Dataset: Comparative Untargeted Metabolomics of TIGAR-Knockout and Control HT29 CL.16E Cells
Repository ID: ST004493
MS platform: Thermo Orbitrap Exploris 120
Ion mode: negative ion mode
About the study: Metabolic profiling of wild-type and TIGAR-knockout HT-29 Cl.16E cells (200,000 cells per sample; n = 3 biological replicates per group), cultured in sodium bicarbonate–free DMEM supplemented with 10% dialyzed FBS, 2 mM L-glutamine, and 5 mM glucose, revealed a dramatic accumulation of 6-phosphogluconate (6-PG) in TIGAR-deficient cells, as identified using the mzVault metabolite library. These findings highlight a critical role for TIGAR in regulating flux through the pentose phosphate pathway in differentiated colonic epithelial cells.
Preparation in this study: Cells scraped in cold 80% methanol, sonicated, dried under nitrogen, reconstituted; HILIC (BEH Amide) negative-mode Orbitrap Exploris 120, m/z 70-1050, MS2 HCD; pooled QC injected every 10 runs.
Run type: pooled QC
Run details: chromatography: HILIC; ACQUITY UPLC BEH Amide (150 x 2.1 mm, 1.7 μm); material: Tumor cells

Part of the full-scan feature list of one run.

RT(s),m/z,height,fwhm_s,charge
331,334.0075,1.2e6,2,-
331,138.9802,9.5e5,4,-
331,154.9474,7.5e5,6,-
331,553.0551,5.1e5,3,-
331,511.0736,5.1e5,9,-
331,168.9908,1.8e6,7,-
331,577.0114,1.6e6,2,-
331,341.1083,1.2e6,3,1
331,512.5737,5.1e5,4,-
331,93.0094,5.0e5,1,-
332,158.9253,1.0e6,1,-
332,353.0291,5.8e5,3,-
332,76.9700,6.1e6,4,-
332,112.9611,1.7e6,4,-
332,432.9842,1.0e6,2,-
332,439.0854,8.7e5,2,1
332,667.1258,8.7e5,2,-
332,303.0294,6.0e5,4,-
332,119.0170,6.5e6,3,-
332,88.0404,6.5e6,5,-
332,588.0751,5.4e6,2,1
332,388.9440,9.5e5,3,-
332,138.9802,9.4e5,2,-
332,612.1206,8.5e5,4,-
332,431.0358,7.2e5,2,-
332,453.0177,5.2e5,2,-
333,176.9264,1.7e6,1,-
333,253.0466,1.3e6,5,1
333,305.5508,9.7e5,3,2
333,198.9833,6.6e5,2,-
333,178.8843,1.2e6,3,-
333,338.0488,8.9e5,4,-
333,293.5340,7.6e5,2,-
333,708.0899,5.6e5,3,1
333,202.0788,2.3e6,4,-
333,117.0194,9.7e5,2,-
333,197.8950,8.8e5,3,1
334,393.1081,1.3e6,3,1
334,261.0728,9.5e5,4,-
334,553.0916,9.4e5,3,1
